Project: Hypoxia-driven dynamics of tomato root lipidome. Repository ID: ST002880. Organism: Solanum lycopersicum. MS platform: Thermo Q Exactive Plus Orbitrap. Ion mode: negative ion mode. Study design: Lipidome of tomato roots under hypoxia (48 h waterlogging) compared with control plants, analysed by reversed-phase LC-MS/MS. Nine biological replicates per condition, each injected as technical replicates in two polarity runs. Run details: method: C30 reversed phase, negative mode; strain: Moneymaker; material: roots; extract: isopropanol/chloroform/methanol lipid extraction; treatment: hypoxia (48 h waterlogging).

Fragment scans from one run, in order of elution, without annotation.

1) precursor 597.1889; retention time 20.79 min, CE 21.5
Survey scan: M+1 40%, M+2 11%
STRONG (15-100%) | 158.975 / 115.919 / 100.932
WEAK (0-15%) | 112.984 / 90.027 / 213.143 / 90.898 / 65.885 / 141.886 / 62.024 / 67.924

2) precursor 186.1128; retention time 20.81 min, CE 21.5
STRONG (15-100%) | 186.113 / 125.096 / 158.892
WEAK (0-15%) | 142.897 / 169.085 / 142.094 / 99.925 / 53.009 / 103.098 / 58.053

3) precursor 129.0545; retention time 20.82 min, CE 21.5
STRONG (15-100%) | 85.028 / 71.058 / 99.924 / 71.062 / 101.023 / 129.054 / 55.072 / 116.961

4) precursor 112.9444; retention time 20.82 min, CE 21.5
STRONG (15-100%) | 68.994

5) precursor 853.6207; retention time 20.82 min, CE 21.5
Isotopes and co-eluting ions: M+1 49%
STRONG (15-100%) | 853.615 / 277.218 / 799.775 / 826.280 / 734.462 / 280.908 / 245.773 / 743.593 / 296.845 / 73.035 / 522.542 / 297.061

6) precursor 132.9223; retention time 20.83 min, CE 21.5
STRONG (15-100%) | 115.919 / 132.922
WEAK (0-15%) | 100.932 / 116.920

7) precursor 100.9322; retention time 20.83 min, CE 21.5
STRONG (15-100%) | 100.932
WEAK (0-15%) | 83.929

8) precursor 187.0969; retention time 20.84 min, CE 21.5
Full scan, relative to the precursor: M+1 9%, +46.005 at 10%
STRONG (15-100%) | 187.097 / 125.096 / 159.893 / 158.892
WEAK (0-15%) | 143.898 / 142.897 / 126.099 / 99.924 / 143.071 / 143.106 / 169.086 / 59.012 / 113.925 / 53.036 / 158.986 / 115.919 / 134.916 / 79.920 / 134.960

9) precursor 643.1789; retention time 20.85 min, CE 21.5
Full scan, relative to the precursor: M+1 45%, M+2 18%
STRONG (15-100%) | 158.974 / 115.919 / 100.932
WEAK (0-15%) | 573.162 / 243.268 / 396.409 / 416.182 / 88.982 / 62.913 / 90.005

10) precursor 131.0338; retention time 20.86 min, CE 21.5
STRONG (15-100%) | 113.925 / 87.044 / 99.924 / 131.034 / 85.064
WEAK (0-15%) | 98.938 / 75.073 / 57.040

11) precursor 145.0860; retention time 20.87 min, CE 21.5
STRONG (15-100%) | 115.919 / 100.932 / 69.031
WEAK (0-15%) | 116.919 / 101.932 / 99.924 / 101.059 / 83.049 / 145.086 / 116.927

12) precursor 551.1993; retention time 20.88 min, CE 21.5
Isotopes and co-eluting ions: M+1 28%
STRONG (15-100%) | 112.984 / 69.906
WEAK (0-15%) | 68.994 / 69.910 / 373.148 / 147.909

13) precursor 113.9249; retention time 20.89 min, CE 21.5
STRONG (15-100%) | 113.925 / 68.994 / 69.998
WEAK (0-15%) | 97.930 / 59.049 / 57.033 / 70.028

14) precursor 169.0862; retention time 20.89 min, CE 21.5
STRONG (15-100%) | 125.096 / 169.086
WEAK (0-15%) | 125.059 / 71.049 / 97.064 / 83.049 / 133.928 / 126.099

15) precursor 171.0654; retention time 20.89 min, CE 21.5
STRONG (15-100%) | 127.075 / 171.065 / 127.111
WEAK (0-15%) | 111.080 / 109.065 / 59.012

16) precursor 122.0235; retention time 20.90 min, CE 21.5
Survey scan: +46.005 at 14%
STRONG (15-100%) | 122.023 / 94.028
WEAK (0-15%) | 67.095

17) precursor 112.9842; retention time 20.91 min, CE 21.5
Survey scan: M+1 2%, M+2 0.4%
STRONG (15-100%) | 68.994
WEAK (0-15%) | 112.984

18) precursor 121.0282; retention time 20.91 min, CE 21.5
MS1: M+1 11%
STRONG (15-100%) | 121.028
WEAK (0-15%) | 94.028 / 94.064

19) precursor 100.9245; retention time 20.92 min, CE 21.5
STRONG (15-100%) | 100.932 / 100.925 / 99.924
WEAK (0-15%) | 101.023 / 100.898

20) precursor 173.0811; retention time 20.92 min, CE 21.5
STRONG (15-100%) | 173.081 / 111.080
WEAK (0-15%) | 116.927 / 99.924 / 115.919 / 59.012 / 127.111 / 100.932 / 129.091 / 129.054 / 112.084 / 107.996 / 99.007 / 129.879 / 111.043

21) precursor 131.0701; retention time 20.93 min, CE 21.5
STRONG (15-100%) | 113.925 / 87.044 / 131.070 / 99.925 / 85.064

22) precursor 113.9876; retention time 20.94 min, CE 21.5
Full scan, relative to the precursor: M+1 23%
STRONG (15-100%) | 68.994 / 69.998 / 113.988
WEAK (0-15%) | 97.930 / 59.049 / 57.033 / 70.028

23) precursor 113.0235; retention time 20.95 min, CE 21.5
STRONG (15-100%) | 68.994

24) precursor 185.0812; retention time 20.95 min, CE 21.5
STRONG (15-100%) | 156.894 / 141.091 / 140.899 / 185.081 / 71.010 / 125.096
WEAK (0-15%) | 123.080 / 59.012 / 167.071 / 140.001

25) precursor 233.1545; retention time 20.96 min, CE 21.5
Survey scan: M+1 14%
STRONG (15-100%) | 233.154
WEAK (0-15%) | 188.941 / 159.065 / 83.049 / 223.873 / 227.250 / 144.858

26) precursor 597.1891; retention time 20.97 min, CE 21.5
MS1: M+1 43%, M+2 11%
STRONG (15-100%) | 158.975 / 115.919 / 100.932
WEAK (0-15%) | 112.984 / 399.020 / 125.099 / 116.927

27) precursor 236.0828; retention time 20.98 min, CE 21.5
STRONG (15-100%) | 178.040 / 176.024 / 70.913 / 174.009 / 103.919 / 236.083 / 91.930
WEAK (0-15%) | 107.925 / 203.943 / 87.924 / 112.984 / 73.985 / 55.947 / 78.038

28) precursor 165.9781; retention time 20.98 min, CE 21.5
STRONG (15-100%) | 165.978 / 70.994
WEAK (0-15%) | 151.053 / 156.820 / 132.979

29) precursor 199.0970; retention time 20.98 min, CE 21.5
STRONG (15-100%) | 199.097 / 155.107 / 156.894 / 70.906 / 166.891 / 70.902 / 96.925
WEAK (0-15%) | 110.941 / 70.901

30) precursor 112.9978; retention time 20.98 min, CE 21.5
STRONG (15-100%) | 68.994

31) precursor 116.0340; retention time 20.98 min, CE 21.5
STRONG (15-100%) | 99.924

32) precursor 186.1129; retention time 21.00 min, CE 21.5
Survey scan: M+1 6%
STRONG (15-100%) | 186.113 / 125.096
WEAK (0-15%) | 158.892 / 142.897 / 142.094 / 147.899 / 142.123 / 139.890 / 141.904

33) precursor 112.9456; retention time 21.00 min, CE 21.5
STRONG (15-100%) | 68.994

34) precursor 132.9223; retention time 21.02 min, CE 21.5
STRONG (15-100%) | 115.919 / 132.922
WEAK (0-15%) | 100.932 / 116.920

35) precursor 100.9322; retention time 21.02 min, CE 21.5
STRONG (15-100%) | 100.932
WEAK (0-15%) | 70.549

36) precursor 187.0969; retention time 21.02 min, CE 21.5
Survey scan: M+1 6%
STRONG (15-100%) | 187.097 / 125.096 / 159.893
WEAK (0-15%) | 158.892 / 143.898 / 142.897 / 126.099 / 115.919 / 98.938 / 59.012 / 143.070 / 99.925 / 169.086 / 116.927

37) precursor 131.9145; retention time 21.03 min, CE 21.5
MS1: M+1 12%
STRONG (15-100%) | 115.919
WEAK (0-15%) | 99.924 / 100.932

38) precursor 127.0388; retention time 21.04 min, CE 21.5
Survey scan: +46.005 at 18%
STRONG (15-100%) | 83.049 / 127.039 / 108.027 / 75.878 / 56.934

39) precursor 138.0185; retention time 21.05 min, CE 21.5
STRONG (15-100%) | 138.018
WEAK (0-15%) | 108.020 / 108.075

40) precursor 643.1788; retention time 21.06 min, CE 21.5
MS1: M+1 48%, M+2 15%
STRONG (15-100%) | 158.974 / 69.053 / 115.919 / 100.932
WEAK (0-15%) | 99.924 / 332.889 / 165.876 / 116.928 / 527.028 / 384.769 / 558.914 / 161.001
